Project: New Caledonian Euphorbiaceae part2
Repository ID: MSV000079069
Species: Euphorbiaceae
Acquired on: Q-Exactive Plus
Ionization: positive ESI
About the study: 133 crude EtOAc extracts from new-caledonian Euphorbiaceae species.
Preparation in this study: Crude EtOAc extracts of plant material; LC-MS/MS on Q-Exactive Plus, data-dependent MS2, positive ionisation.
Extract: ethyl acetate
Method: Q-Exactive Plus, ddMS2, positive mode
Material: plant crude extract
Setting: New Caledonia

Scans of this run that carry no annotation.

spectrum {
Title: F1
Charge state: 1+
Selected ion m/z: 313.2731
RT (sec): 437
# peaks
	53.003 -- 12
	55.055 -- 91
	57.034 -- 306
	57.071 -- 999
	58.074 -- 21
	67.055 -- 122
	69.071 -- 167
	71.086 -- 743
	72.089 -- 23
	81.070 -- 237
	83.086 -- 197
	85.065 -- 13
	85.102 -- 458
	89.060 -- 60
	90.055 -- 30
	95.086 -- 412
	97.102 -- 102
	99.117 -- 11
	103.076 -- 47
	109.102 -- 170
	111.117 -- 13
	117.091 -- 12
	123.117 -- 52
	135.117 -- 13
	137.133 -- 11
	257.248 -- 30
	267.212 -- 13
	313.274 -- 110
}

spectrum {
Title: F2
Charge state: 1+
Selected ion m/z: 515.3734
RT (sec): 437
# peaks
	63.938 -- 155
	81.071 -- 158
	93.070 -- 116
	95.086 -- 382
	105.070 -- 121
	107.086 -- 264
	109.102 -- 200
	119.086 -- 304
	121.102 -- 212
	123.117 -- 120
	133.101 -- 317
	135.117 -- 360
	145.101 -- 139
	147.117 -- 307
	149.133 -- 265
	159.117 -- 139
	161.133 -- 178
	163.148 -- 167
	173.132 -- 116
	175.148 -- 268
	187.148 -- 344
	189.164 -- 962
	191.179 -- 119
	201.164 -- 731
	203.179 -- 473
	205.159 -- 421
	215.179 -- 184
	229.196 -- 100
	255.211 -- 285
	269.225 -- 103
	301.216 -- 111
	373.274 -- 320
	391.336 -- 130
	399.290 -- 231
	469.368 -- 999
	470.371 -- 180
}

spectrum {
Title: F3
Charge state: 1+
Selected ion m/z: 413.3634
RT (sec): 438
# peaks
	55.055 -- 460
	57.034 -- 340
	57.071 -- 999
	63.976 -- 89
	63.980 -- 52
	67.055 -- 258
	69.071 -- 976
	71.050 -- 36
	71.086 -- 658
	73.065 -- 20
	79.055 -- 95
	81.070 -- 443
	83.050 -- 43
	83.086 -- 884
	85.065 -- 34
	85.102 -- 308
	93.071 -- 150
	95.086 -- 482
	97.065 -- 163
	97.102 -- 681
	101.060 -- 36
	107.086 -- 175
	109.101 -- 253
	111.081 -- 110
	111.117 -- 177
	115.076 -- 21
	121.102 -- 207
	123.117 -- 121
	125.097 -- 122
	135.117 -- 183
	139.112 -- 86
	149.133 -- 131
	153.127 -- 67
	163.148 -- 55
	177.164 -- 47
	413.362 -- 21
}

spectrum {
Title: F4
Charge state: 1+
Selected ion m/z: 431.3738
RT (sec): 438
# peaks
	55.055 -- 131
	57.071 -- 777
	67.055 -- 113
	69.071 -- 605
	71.086 -- 500
	81.071 -- 528
	83.086 -- 652
	85.102 -- 256
	93.070 -- 87
	95.086 -- 498
	97.065 -- 90
	97.102 -- 450
	107.086 -- 122
	109.101 -- 259
	111.081 -- 81
	111.117 -- 133
	119.086 -- 64
	121.102 -- 147
	123.117 -- 147
	125.096 -- 99
	135.117 -- 343
	149.133 -- 136
	153.128 -- 68
	163.148 -- 131
	165.091 -- 58
	167.071 -- 132
	227.142 -- 73
	311.295 -- 999
	312.298 -- 387
	360.120 -- 66
}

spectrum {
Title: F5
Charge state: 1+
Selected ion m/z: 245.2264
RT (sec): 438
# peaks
	55.055 -- 112
	57.071 -- 65
	67.055 -- 79
	69.070 -- 166
	79.055 -- 34
	81.070 -- 339
	83.086 -- 138
	91.054 -- 30
	93.070 -- 190
	95.086 -- 491
	97.102 -- 401
	105.070 -- 89
	107.086 -- 347
	109.101 -- 411
	111.117 -- 36
	119.086 -- 152
	121.101 -- 471
	122.105 -- 15
	123.117 -- 419
	133.101 -- 138
	135.117 -- 425
	137.133 -- 149
	147.117 -- 167
	149.133 -- 918
	150.136 -- 56
	151.148 -- 28
	161.133 -- 294
	163.148 -- 324
	164.152 -- 15
	175.148 -- 445
	176.152 -- 38
	177.164 -- 29
	189.164 -- 461
	190.167 -- 38
	203.180 -- 98
	245.226 -- 999
}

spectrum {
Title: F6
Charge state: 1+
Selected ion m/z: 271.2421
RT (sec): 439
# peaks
	55.055 -- 108
	57.071 -- 117
	67.055 -- 155
	69.071 -- 236
	71.086 -- 73
	79.055 -- 82
	81.071 -- 526
	83.086 -- 134
	93.071 -- 292
	95.086 -- 583
	97.102 -- 120
	105.070 -- 365
	107.086 -- 428
	109.102 -- 557
	119.086 -- 313
	121.102 -- 438
	123.117 -- 448
	131.086 -- 141
	133.102 -- 408
	135.117 -- 485
	137.133 -- 198
	145.101 -- 188
	147.117 -- 349
	149.133 -- 415
	159.117 -- 215
	161.133 -- 328
	163.148 -- 226
	173.133 -- 238
	175.148 -- 324
	177.164 -- 94
	187.148 -- 366
	189.164 -- 335
	201.164 -- 288
	215.180 -- 428
	229.196 -- 121
	271.242 -- 999
}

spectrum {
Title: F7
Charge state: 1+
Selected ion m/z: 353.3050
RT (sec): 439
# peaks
	55.055 -- 336
	57.034 -- 39
	57.071 -- 731
	67.055 -- 599
	69.071 -- 786
	71.050 -- 55
	71.086 -- 485
	79.055 -- 186
	81.071 -- 946
	83.050 -- 64
	83.086 -- 660
	85.066 -- 40
	85.102 -- 249
	91.055 -- 43
	93.071 -- 363
	95.086 -- 999
	97.065 -- 222
	97.102 -- 469
	107.086 -- 390
	109.102 -- 472
	111.081 -- 123
	111.117 -- 128
	115.076 -- 40
	119.086 -- 44
	121.102 -- 493
	123.117 -- 185
	125.096 -- 122
	133.102 -- 39
	135.117 -- 424
	137.133 -- 51
	139.112 -- 110
	149.133 -- 217
	153.128 -- 60
	161.133 -- 41
	163.149 -- 106
	177.164 -- 49
}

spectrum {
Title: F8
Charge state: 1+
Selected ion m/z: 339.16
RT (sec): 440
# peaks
	132.996 -- 145
	142.981 -- 77
	144.996 -- 184
	153.001 -- 66
	155.017 -- 130
	156.996 -- 145
	157.017 -- 68
	159.012 -- 227
	167.017 -- 162
	168.996 -- 65
	169.033 -- 196
	170.996 -- 86
	171.012 -- 231
	172.991 -- 437
	173.028 -- 166
	174.991 -- 112
	176.986 -- 549
	181.032 -- 104
	183.048 -- 135
	184.991 -- 92
	185.028 -- 139
	187.007 -- 454
	188.987 -- 65
	189.007 -- 201
	190.010 -- 111
	191.002 -- 999
	195.049 -- 70
	199.007 -- 70
	201.023 -- 208
	203.002 -- 140
	205.017 -- 193
	211.007 -- 78
	213.023 -- 160
	217.017 -- 89
	227.039 -- 228
	241.053 -- 117
}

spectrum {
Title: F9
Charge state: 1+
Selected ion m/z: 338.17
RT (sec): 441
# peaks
	131.001 -- 230
	140.985 -- 96
	143.001 -- 164
	153.021 -- 136
	155.001 -- 110
	157.016 -- 248
	165.022 -- 202
	167.001 -- 77
	167.037 -- 189
	169.017 -- 224
	169.033 -- 84
	170.996 -- 450
	171.032 -- 166
	172.991 -- 114
	173.027 -- 71
	174.991 -- 666
	176.986 -- 207
	179.037 -- 133
	181.052 -- 100
	182.996 -- 129
	183.032 -- 128
	185.012 -- 503
	187.007 -- 149
	189.006 -- 999
	190.010 -- 127
	191.001 -- 353
	193.052 -- 77
	197.011 -- 85
	199.027 -- 205
	201.006 -- 108
	203.022 -- 225
	211.027 -- 108
	215.022 -- 80
	225.043 -- 219
	226.050 -- 77
	239.058 -- 83
}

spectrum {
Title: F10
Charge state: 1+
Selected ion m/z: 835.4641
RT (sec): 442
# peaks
	81.071 -- 14
	85.102 -- 12
	89.061 -- 46
	107.086 -- 13
	133.086 -- 10
	195.101 -- 28
	221.116 -- 215
	235.131 -- 72
	243.101 -- 11
	261.111 -- 349
	262.113 -- 27
	317.210 -- 76
	335.221 -- 999
	336.224 -- 98
	353.228 -- 14
	429.298 -- 39
	573.342 -- 732
	574.345 -- 132
}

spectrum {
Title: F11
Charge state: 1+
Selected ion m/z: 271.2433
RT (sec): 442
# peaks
	55.055 -- 138
	57.071 -- 122
	67.055 -- 120
	69.071 -- 397
	81.071 -- 424
	83.086 -- 113
	88.077 -- 98
	91.055 -- 86
	93.071 -- 170
	95.086 -- 522
	97.102 -- 152
	102.092 -- 61
	105.071 -- 318
	107.086 -- 258
	109.102 -- 509
	111.118 -- 348
	119.086 -- 270
	121.102 -- 226
	123.117 -- 390
	133.102 -- 345
	135.117 -- 255
	137.133 -- 219
	145.102 -- 105
	147.117 -- 434
	149.133 -- 348
	159.117 -- 159
	161.133 -- 772
	163.149 -- 222
	173.133 -- 158
	175.149 -- 625
	177.164 -- 64
	187.149 -- 142
	189.164 -- 176
	201.165 -- 237
	215.180 -- 313
	271.243 -- 999
}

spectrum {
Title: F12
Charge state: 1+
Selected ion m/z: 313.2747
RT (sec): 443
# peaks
	55.055 -- 92
	57.034 -- 285
	57.071 -- 999
	58.074 -- 26
	67.055 -- 143
	69.070 -- 143
	71.086 -- 700
	72.090 -- 15
	81.070 -- 207
	83.086 -- 212
	85.065 -- 17
	85.102 -- 418
	89.060 -- 69
	93.070 -- 14
	95.086 -- 332
	97.102 -- 103
	103.076 -- 53
	107.086 -- 19
	109.101 -- 170
	111.117 -- 20
	117.091 -- 20
	121.101 -- 15
	123.117 -- 54
	137.132 -- 16
	257.247 -- 27
	313.273 -- 115
}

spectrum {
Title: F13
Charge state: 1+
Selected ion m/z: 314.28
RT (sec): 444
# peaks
	53.003 -- 16
	55.055 -- 88
	57.035 -- 304
	57.071 -- 999
	58.038 -- 12
	58.074 -- 62
	67.055 -- 137
	69.071 -- 173
	70.074 -- 12
	71.087 -- 705
	72.090 -- 55
	81.071 -- 220
	82.074 -- 20
	83.087 -- 197
	84.090 -- 22
	85.066 -- 14
	85.102 -- 428
	86.105 -- 39
	89.061 -- 53
	90.056 -- 23
	93.071 -- 12
	95.087 -- 340
	96.090 -- 41
	97.102 -- 88
	103.076 -- 50
	107.086 -- 15
	109.102 -- 151
	110.106 -- 25
	111.118 -- 19
	117.092 -- 15
	121.102 -- 13
	123.118 -- 47
	135.117 -- 12
	137.133 -- 15
	257.249 -- 19
	314.281 -- 32
}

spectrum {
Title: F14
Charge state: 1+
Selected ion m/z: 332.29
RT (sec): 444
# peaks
	53.003 -- 13
	55.055 -- 88
	57.035 -- 86
	57.071 -- 999
	58.074 -- 89
	64.903 -- 56
	67.055 -- 200
	68.059 -- 11
	69.071 -- 160
	70.074 -- 13
	71.087 -- 805
	72.090 -- 81
	75.045 -- 14
	81.071 -- 334
	82.074 -- 13
	83.087 -- 229
	84.090 -- 32
	85.102 -- 499
	86.105 -- 48
	89.061 -- 40
	93.071 -- 15
	95.087 -- 501
	96.090 -- 87
	97.102 -- 114
	98.106 -- 14
	103.076 -- 15
	107.087 -- 12
	109.102 -- 236
	110.105 -- 43
	113.965 -- 34
	121.102 -- 14
	123.118 -- 73
	124.121 -- 16
	135.118 -- 14
	137.133 -- 17
	313.276 -- 31
}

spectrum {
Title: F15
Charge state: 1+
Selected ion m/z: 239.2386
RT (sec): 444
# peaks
	53.003 -- 17
	55.055 -- 148
	57.071 -- 999
	58.074 -- 27
	67.055 -- 312
	69.071 -- 202
	71.087 -- 567
	72.090 -- 16
	79.056 -- 16
	81.071 -- 370
	83.087 -- 216
	85.066 -- 28
	85.102 -- 251
	89.061 -- 34
	95.087 -- 580
	96.090 -- 24
	97.102 -- 94
	109.102 -- 199
	111.118 -- 16
	123.118 -- 32
	221.120 -- 31
}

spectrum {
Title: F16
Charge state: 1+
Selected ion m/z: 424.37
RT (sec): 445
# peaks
	57.071 -- 123
	67.055 -- 130
	69.071 -- 274
	81.071 -- 556
	83.086 -- 188
	93.071 -- 261
	95.086 -- 999
	97.102 -- 122
	105.071 -- 235
	107.086 -- 618
	109.102 -- 758
	119.086 -- 301
	121.102 -- 658
	123.117 -- 356
	131.086 -- 114
	133.102 -- 422
	135.117 -- 547
	137.133 -- 175
	145.102 -- 190
	147.117 -- 446
	149.133 -- 402
	159.118 -- 195
	161.133 -- 427
	163.149 -- 289
	173.133 -- 199
	175.149 -- 233
	177.164 -- 175
	187.149 -- 204
	189.164 -- 375
	191.180 -- 287
	201.165 -- 220
	203.180 -- 421
	205.160 -- 150
	215.181 -- 198
	217.196 -- 231
	329.249 -- 130
}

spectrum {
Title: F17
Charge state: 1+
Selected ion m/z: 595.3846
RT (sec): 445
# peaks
	83.086 -- 10
	151.074 -- 181
	169.084 -- 22
	193.121 -- 16
	211.131 -- 561
	212.135 -- 26
	225.110 -- 27
	279.158 -- 677
	280.161 -- 40
	339.215 -- 999
	340.219 -- 89
	353.194 -- 15
	407.242 -- 218
	408.244 -- 17
	467.300 -- 232
	468.304 -- 22
	595.384 -- 42
}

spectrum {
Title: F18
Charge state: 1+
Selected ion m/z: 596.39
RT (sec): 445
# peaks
	55.055 -- 21
	81.071 -- 20
	83.086 -- 33
	89.061 -- 10
	95.086 -- 21
	107.086 -- 12
	109.102 -- 13
	111.081 -- 16
	129.091 -- 13
	133.102 -- 10
	151.074 -- 241
	152.077 -- 29
	169.084 -- 28
	193.121 -- 15
	211.131 -- 677
	212.135 -- 108
	225.111 -- 29
	279.158 -- 779
	280.161 -- 205
	339.216 -- 999
	340.219 -- 316
	341.220 -- 18
	353.195 -- 13
	407.242 -- 213
	408.245 -- 93
	467.300 -- 212
	468.303 -- 111
	469.309 -- 10
	596.391 -- 29
}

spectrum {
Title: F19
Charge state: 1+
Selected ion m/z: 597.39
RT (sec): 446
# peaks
	55.055 -- 12
	57.071 -- 13
	69.071 -- 11
	71.086 -- 38
	81.071 -- 35
	83.086 -- 41
	85.102 -- 10
	89.060 -- 52
	95.086 -- 28
	109.102 -- 13
	129.092 -- 12
	133.086 -- 15
	145.101 -- 10
	151.073 -- 281
	152.076 -- 96
	169.083 -- 19
	211.131 -- 795
	212.134 -- 372
	213.136 -- 55
	225.110 -- 36
	226.114 -- 11
	279.157 -- 735
	280.160 -- 601
	281.163 -- 116
	298.169 -- 10
	339.215 -- 765
	340.218 -- 999
	341.220 -- 243
	354.196 -- 10
	407.240 -- 128
	408.244 -- 246
	409.245 -- 79
	467.297 -- 92
	468.302 -- 333
	469.304 -- 103
	597.387 -- 44
}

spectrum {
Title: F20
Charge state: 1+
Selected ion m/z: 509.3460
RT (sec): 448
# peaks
	55.055 -- 14
	57.070 -- 16
	64.092 -- 31
	64.095 -- 137
	67.055 -- 12
	69.071 -- 40
	81.071 -- 21
	83.086 -- 13
	89.060 -- 55
	95.086 -- 46
	107.085 -- 14
	109.102 -- 16
	121.101 -- 16
	121.160 -- 11
	133.086 -- 13
	135.117 -- 15
	151.073 -- 86
	153.128 -- 13
	182.823 -- 13
	190.145 -- 11
	193.120 -- 175
	211.131 -- 999
	212.134 -- 63
	321.204 -- 279
	322.206 -- 23
	339.215 -- 254
	340.216 -- 23
	381.213 -- 20
	381.261 -- 528
	382.263 -- 67
	432.280 -- 11
	491.371 -- 13
	509.342 -- 105
}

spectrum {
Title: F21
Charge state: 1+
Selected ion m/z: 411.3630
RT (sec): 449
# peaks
	55.055 -- 119
	57.071 -- 147
	69.071 -- 563
	81.071 -- 488
	83.086 -- 294
	93.070 -- 216
	95.086 -- 999
	97.102 -- 115
	105.070 -- 162
	107.086 -- 431
	109.102 -- 599
	119.086 -- 251
	121.101 -- 446
	123.117 -- 273
	133.101 -- 315
	135.117 -- 450
	137.133 -- 122
	145.101 -- 165
	147.117 -- 259
	149.133 -- 287
	159.117 -- 168
	161.132 -- 305
	163.149 -- 223
	173.132 -- 137
	175.148 -- 407
	177.164 -- 217
	187.148 -- 193
	189.164 -- 358
	191.179 -- 189
	199.149 -- 114
	201.164 -- 216
	203.179 -- 269
	213.163 -- 104
	215.180 -- 167
	217.195 -- 109
	393.355 -- 141
}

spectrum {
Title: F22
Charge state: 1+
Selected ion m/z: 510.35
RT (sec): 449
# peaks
	55.055 -- 12
	57.071 -- 27
	67.055 -- 13
	69.071 -- 28
	81.070 -- 14
	83.086 -- 31
	89.060 -- 52
	95.086 -- 29
	107.086 -- 25
	109.102 -- 25
	119.086 -- 14
	121.102 -- 11
	135.117 -- 12
	151.073 -- 99
	153.128 -- 10
	169.084 -- 31
	193.120 -- 119
	194.124 -- 27
	211.131 -- 999
	212.134 -- 189
	321.204 -- 186
	322.207 -- 60
	339.215 -- 761
	340.218 -- 270
	341.221 -- 22
	381.261 -- 161
	382.267 -- 68
	510.345 -- 41
}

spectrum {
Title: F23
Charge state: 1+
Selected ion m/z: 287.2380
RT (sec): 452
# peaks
	69.071 -- 116
	81.071 -- 167
	83.086 -- 68
	93.071 -- 108
	95.086 -- 244
	105.071 -- 78
	107.086 -- 193
	109.065 -- 57
	109.102 -- 199
	119.086 -- 87
	121.102 -- 178
	123.117 -- 188
	133.102 -- 180
	135.081 -- 70
	135.117 -- 155
	137.133 -- 172
	145.101 -- 107
	147.117 -- 147
	149.097 -- 115
	149.133 -- 190
	159.118 -- 76
	161.133 -- 71
	163.112 -- 86
	163.149 -- 100
	173.133 -- 81
	175.149 -- 80
	177.128 -- 858
	177.164 -- 58
	191.143 -- 164
	199.149 -- 75
	205.160 -- 105
	213.165 -- 81
	231.175 -- 50
	259.243 -- 86
	269.227 -- 141
	287.238 -- 999
}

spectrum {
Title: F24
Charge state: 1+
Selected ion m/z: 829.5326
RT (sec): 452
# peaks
	64.056 -- 34
	95.086 -- 10
	197.116 -- 27
	325.164 -- 45
	353.230 -- 19
	463.272 -- 15
	481.279 -- 999
	482.283 -- 147
	499.288 -- 30
	555.315 -- 10
	655.405 -- 458
	656.409 -- 97
	829.531 -- 55
}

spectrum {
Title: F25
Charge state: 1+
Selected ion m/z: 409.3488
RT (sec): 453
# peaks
	55.055 -- 192
	57.071 -- 292
	69.071 -- 900
	81.071 -- 660
	83.086 -- 595
	89.061 -- 222
	93.071 -- 273
	95.086 -- 999
	97.066 -- 170
	97.102 -- 175
	105.071 -- 255
	107.086 -- 505
	109.102 -- 704
	119.086 -- 294
	121.102 -- 582
	123.118 -- 363
	133.102 -- 364
	135.117 -- 373
	137.133 -- 276
	145.102 -- 249
	147.117 -- 332
	149.133 -- 385
	159.118 -- 204
	161.133 -- 329
	163.149 -- 285
	171.118 -- 194
	173.133 -- 244
	175.149 -- 221
	177.165 -- 233
	187.149 -- 236
	189.164 -- 284
	201.128 -- 231
	201.165 -- 182
	203.180 -- 218
	229.159 -- 635
	231.176 -- 180
}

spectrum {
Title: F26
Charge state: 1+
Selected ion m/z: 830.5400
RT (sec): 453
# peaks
	81.071 -- 19
	95.086 -- 11
	107.086 -- 10
	109.102 -- 12
	139.112 -- 11
	197.116 -- 32
	325.163 -- 59
	353.232 -- 21
	354.233 -- 11
	425.253 -- 11
	463.270 -- 14
	481.279 -- 999
	482.282 -- 473
	483.285 -- 42
	499.288 -- 30
	500.294 -- 16
	655.405 -- 333
	656.408 -- 275
	657.411 -- 39
	830.535 -- 43
}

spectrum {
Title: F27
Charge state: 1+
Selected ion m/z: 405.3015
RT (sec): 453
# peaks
	67.055 -- 45
	69.071 -- 82
	79.055 -- 31
	81.071 -- 117
	83.086 -- 64
	93.071 -- 42
	95.086 -- 143
	97.102 -- 45
	105.071 -- 33
	107.086 -- 59
	109.065 -- 31
	109.102 -- 90
	111.045 -- 72
	111.081 -- 32
	119.086 -- 33
	121.065 -- 32
	121.102 -- 61
	123.045 -- 187
	123.081 -- 57
	123.118 -- 41
	133.102 -- 39
	135.118 -- 48
	147.117 -- 43
	149.060 -- 999
	149.133 -- 31
	150.064 -- 43
	151.076 -- 96
	163.076 -- 53
	345.279 -- 31
	359.296 -- 103
	363.290 -- 321
	364.294 -- 32
	377.307 -- 110
	387.291 -- 349
	388.293 -- 48
	405.302 -- 136
}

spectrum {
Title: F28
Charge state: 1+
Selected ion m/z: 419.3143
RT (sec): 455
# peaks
	55.055 -- 39
	57.071 -- 107
	67.055 -- 42
	69.071 -- 117
	71.086 -- 100
	81.071 -- 146
	83.086 -- 105
	85.102 -- 26
	93.071 -- 91
	95.086 -- 173
	97.102 -- 35
	99.045 -- 28
	105.071 -- 37
	107.086 -- 79
	109.065 -- 28
	109.102 -- 82
	111.117 -- 22
	119.086 -- 45
	121.102 -- 102
	123.118 -- 47
	133.102 -- 30
	135.117 -- 43
	145.102 -- 68
	147.117 -- 75
	157.102 -- 23
	159.117 -- 39
	161.133 -- 26
	173.134 -- 29
	185.134 -- 27
	187.149 -- 29
	191.144 -- 26
	197.097 -- 28
	213.164 -- 71
	229.198 -- 22
	243.175 -- 26
	419.316 -- 999
}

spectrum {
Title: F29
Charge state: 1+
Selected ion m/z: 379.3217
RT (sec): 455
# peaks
	55.055 -- 359
	57.071 -- 236
	67.055 -- 711
	69.071 -- 762
	71.086 -- 137
	79.055 -- 365
	81.071 -- 976
	83.086 -- 659
	85.066 -- 48
	85.102 -- 68
	91.055 -- 188
	93.071 -- 771
	95.086 -- 999
	97.065 -- 219
	97.102 -- 544
	105.070 -- 154
	107.086 -- 517
	109.102 -- 544
	111.081 -- 95
	111.117 -- 137
	119.086 -- 195
	121.102 -- 856
	123.081 -- 74
	123.117 -- 217
	125.096 -- 55
	131.086 -- 55
	133.102 -- 248
	135.117 -- 519
	137.096 -- 83
	137.133 -- 57
	147.117 -- 168
	149.133 -- 207
	161.133 -- 117
	163.148 -- 61
	175.149 -- 88
	333.316 -- 56
}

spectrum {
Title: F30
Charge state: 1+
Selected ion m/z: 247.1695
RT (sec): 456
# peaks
	55.055 -- 81
	57.071 -- 38
	69.071 -- 77
	79.055 -- 37
	81.070 -- 114
	83.086 -- 53
	93.070 -- 161
	95.086 -- 190
	105.070 -- 136
	107.086 -- 283
	109.101 -- 84
	119.086 -- 405
	121.101 -- 140
	131.086 -- 157
	133.101 -- 578
	135.117 -- 61
	145.101 -- 297
	147.117 -- 102
	149.096 -- 39
	151.076 -- 43
	159.117 -- 346
	161.133 -- 91
	163.075 -- 86
	165.091 -- 34
	173.097 -- 70
	173.133 -- 202
	177.091 -- 395
	187.112 -- 39
	187.148 -- 40
	191.107 -- 66
	201.164 -- 999
	202.167 -- 90
	203.180 -- 70
	219.174 -- 40
	229.159 -- 77
	247.169 -- 65
}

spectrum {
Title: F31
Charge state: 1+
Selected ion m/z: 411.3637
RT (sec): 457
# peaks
	67.055 -- 143
	69.071 -- 403
	81.071 -- 561
	83.086 -- 261
	93.071 -- 228
	95.086 -- 999
	97.102 -- 153
	107.086 -- 486
	109.102 -- 727
	119.086 -- 410
	121.102 -- 592
	123.117 -- 374
	133.102 -- 398
	135.117 -- 609
	137.133 -- 153
	147.117 -- 439
	149.133 -- 365
	159.117 -- 229
	161.133 -- 335
	163.149 -- 310
	173.133 -- 174
	175.149 -- 282
	177.165 -- 252
	187.149 -- 291
	189.164 -- 621
	191.179 -- 145
	201.164 -- 177
	203.180 -- 237
	213.164 -- 213
	215.180 -- 344
	227.180 -- 142
	229.196 -- 518
	241.195 -- 144
	243.211 -- 158
	257.227 -- 160
	393.353 -- 263
}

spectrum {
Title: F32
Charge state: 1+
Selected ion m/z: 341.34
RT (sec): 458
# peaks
	55.056 -- 299
	57.071 -- 999
	58.075 -- 206
	67.056 -- 201
	69.071 -- 736
	70.075 -- 228
	71.087 -- 675
	72.090 -- 243
	81.071 -- 444
	82.075 -- 146
	83.087 -- 557
	84.090 -- 223
	85.103 -- 377
	86.106 -- 138
	93.071 -- 214
	95.087 -- 423
	96.090 -- 186
	97.066 -- 193
	97.103 -- 449
	98.106 -- 223
	107.087 -- 199
	108.090 -- 113
	109.102 -- 241
	110.106 -- 139
	111.082 -- 102
	111.118 -- 126
	121.103 -- 266
	122.106 -- 154
	123.118 -- 127
	125.098 -- 107
	135.118 -- 218
	136.121 -- 175
	149.134 -- 170
	150.137 -- 150
	163.150 -- 120
	164.153 -- 96
}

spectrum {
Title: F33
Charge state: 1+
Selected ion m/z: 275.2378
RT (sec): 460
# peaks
	67.055 -- 53
	69.071 -- 98
	81.071 -- 271
	83.086 -- 58
	91.055 -- 72
	93.071 -- 152
	95.086 -- 401
	105.070 -- 145
	107.086 -- 362
	109.102 -- 282
	111.081 -- 54
	119.086 -- 162
	121.102 -- 242
	123.117 -- 218
	133.102 -- 165
	135.117 -- 178
	137.133 -- 239
	145.102 -- 63
	147.117 -- 163
	149.133 -- 181
	151.112 -- 80
	159.117 -- 62
	161.133 -- 135
	163.149 -- 121
	165.128 -- 52
	173.133 -- 53
	175.148 -- 122
	187.149 -- 50
	201.164 -- 71
	215.180 -- 46
	217.196 -- 239
	229.196 -- 46
	231.211 -- 999
	232.215 -- 104
	257.227 -- 247
	275.238 -- 300
}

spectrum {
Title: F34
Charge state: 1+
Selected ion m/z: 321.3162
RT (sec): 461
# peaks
	55.055 -- 392
	57.071 -- 394
	67.055 -- 400
	69.034 -- 29
	69.071 -- 999
	71.050 -- 78
	71.086 -- 235
	79.055 -- 117
	81.071 -- 760
	83.050 -- 24
	83.086 -- 873
	85.065 -- 42
	85.102 -- 156
	93.070 -- 223
	95.086 -- 806
	97.065 -- 93
	97.102 -- 793
	99.081 -- 35
	107.086 -- 253
	109.102 -- 468
	110.105 -- 40
	111.081 -- 75
	111.117 -- 247
	121.102 -- 435
	123.117 -- 214
	125.096 -- 31
	125.133 -- 31
	135.117 -- 287
	137.133 -- 78
	149.133 -- 152
	163.148 -- 113
	177.164 -- 37
	191.180 -- 71
	303.141 -- 27
	303.305 -- 109
	321.315 -- 112
}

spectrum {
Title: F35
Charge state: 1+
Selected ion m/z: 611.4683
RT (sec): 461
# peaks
	55.055 -- 307
	57.070 -- 261
	67.055 -- 679
	69.071 -- 578
	71.086 -- 235
	79.055 -- 312
	81.070 -- 862
	83.086 -- 395
	89.060 -- 497
	91.055 -- 234
	93.070 -- 506
	95.086 -- 999
	97.102 -- 326
	105.070 -- 328
	107.086 -- 533
	109.101 -- 633
	119.086 -- 493
	121.102 -- 507
	131.086 -- 372
	133.101 -- 427
	135.117 -- 367
	145.101 -- 526
	147.117 -- 379
	157.101 -- 413
	159.117 -- 497
	161.132 -- 257
	171.117 -- 427
	173.133 -- 385
	185.132 -- 280
	187.148 -- 254
	197.133 -- 272
	199.148 -- 240
	201.164 -- 237
	255.232 -- 274
	283.262 -- 342
	311.294 -- 457
}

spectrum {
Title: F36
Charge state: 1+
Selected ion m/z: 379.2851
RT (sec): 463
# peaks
	57.071 -- 30
	59.050 -- 28
	67.055 -- 11
	69.071 -- 18
	71.086 -- 16
	81.070 -- 28
	83.086 -- 12
	91.055 -- 33
	93.070 -- 207
	95.050 -- 28
	95.086 -- 23
	103.076 -- 12
	105.070 -- 51
	107.086 -- 422
	108.089 -- 12
	109.065 -- 16
	109.102 -- 45
	119.086 -- 36
	121.065 -- 135
	123.044 -- 41
	123.117 -- 19
	133.101 -- 530
	134.105 -- 32
	135.117 -- 199
	137.060 -- 31
	137.096 -- 25
	151.112 -- 46
	161.096 -- 506
	162.100 -- 26
	179.107 -- 999
	180.110 -- 45
	197.118 -- 37
	201.184 -- 15
}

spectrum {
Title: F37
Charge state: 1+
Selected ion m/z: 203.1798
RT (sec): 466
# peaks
	55.055 -- 56
	57.071 -- 20
	67.055 -- 44
	69.070 -- 82
	79.055 -- 28
	81.070 -- 128
	83.086 -- 60
	91.054 -- 36
	93.070 -- 72
	95.086 -- 355
	97.101 -- 18
	102.091 -- 31
	105.070 -- 224
	107.086 -- 240
	108.089 -- 18
	109.101 -- 301
	111.969 -- 17
	119.086 -- 432
	120.089 -- 31
	121.101 -- 150
	123.117 -- 50
	131.085 -- 24
	133.101 -- 590
	134.105 -- 34
	135.117 -- 38
	145.102 -- 37
	147.117 -- 614
	148.120 -- 32
	159.117 -- 23
	160.124 -- 27
	161.082 -- 34
	161.132 -- 307
	162.136 -- 19
	174.140 -- 37
	175.148 -- 94
	203.179 -- 999
}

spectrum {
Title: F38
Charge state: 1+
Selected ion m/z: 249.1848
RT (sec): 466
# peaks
	55.055 -- 87
	57.070 -- 31
	67.055 -- 22
	69.070 -- 69
	81.070 -- 82
	83.086 -- 80
	93.070 -- 68
	95.086 -- 198
	97.102 -- 57
	105.070 -- 58
	107.086 -- 187
	109.102 -- 161
	119.086 -- 215
	120.089 -- 13
	121.101 -- 147
	123.117 -- 32
	133.101 -- 267
	135.117 -- 96
	139.076 -- 24
	147.117 -- 261
	149.133 -- 63
	153.091 -- 74
	161.132 -- 120
	165.091 -- 22
	167.106 -- 80
	175.148 -- 39
	179.107 -- 25
	189.164 -- 104
	193.123 -- 27
	202.167 -- 33
	203.179 -- 999
	204.183 -- 74
	205.195 -- 52
	221.191 -- 37
	231.174 -- 25
	249.185 -- 35
}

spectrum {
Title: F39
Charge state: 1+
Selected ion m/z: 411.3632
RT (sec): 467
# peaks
	55.055 -- 65
	57.071 -- 137
	67.055 -- 74
	69.071 -- 216
	71.086 -- 104
	79.055 -- 44
	81.071 -- 858
	83.086 -- 136
	85.102 -- 92
	93.070 -- 108
	95.086 -- 277
	97.102 -- 98
	99.044 -- 44
	105.070 -- 72
	107.050 -- 121
	107.086 -- 138
	109.102 -- 181
	111.117 -- 50
	119.086 -- 74
	121.102 -- 114
	123.117 -- 87
	133.102 -- 119
	135.117 -- 120
	145.101 -- 68
	147.117 -- 86
	149.133 -- 90
	157.101 -- 151
	159.117 -- 114
	161.133 -- 61
	163.148 -- 84
	171.117 -- 44
	173.132 -- 62
	177.164 -- 69
	187.149 -- 45
	393.354 -- 76
	411.363 -- 999
}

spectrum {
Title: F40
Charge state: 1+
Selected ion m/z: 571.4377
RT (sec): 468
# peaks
	55.055 -- 327
	57.071 -- 377
	67.055 -- 621
	69.071 -- 553
	71.086 -- 345
	79.055 -- 288
	81.071 -- 999
	83.086 -- 365
	85.102 -- 225
	89.060 -- 981
	91.055 -- 277
	93.071 -- 700
	95.086 -- 861
	97.102 -- 279
	105.071 -- 439
	107.086 -- 538
	109.065 -- 177
	109.102 -- 489
	119.086 -- 492
	121.101 -- 539
	131.086 -- 308
	133.086 -- 195
	133.102 -- 419
	135.117 -- 314
	137.097 -- 162
	143.086 -- 157
	145.101 -- 311
	147.117 -- 400
	149.133 -- 252
	153.128 -- 290
	157.102 -- 169
	159.117 -- 247
	161.133 -- 197
	173.133 -- 192
	275.201 -- 221
	277.217 -- 226
}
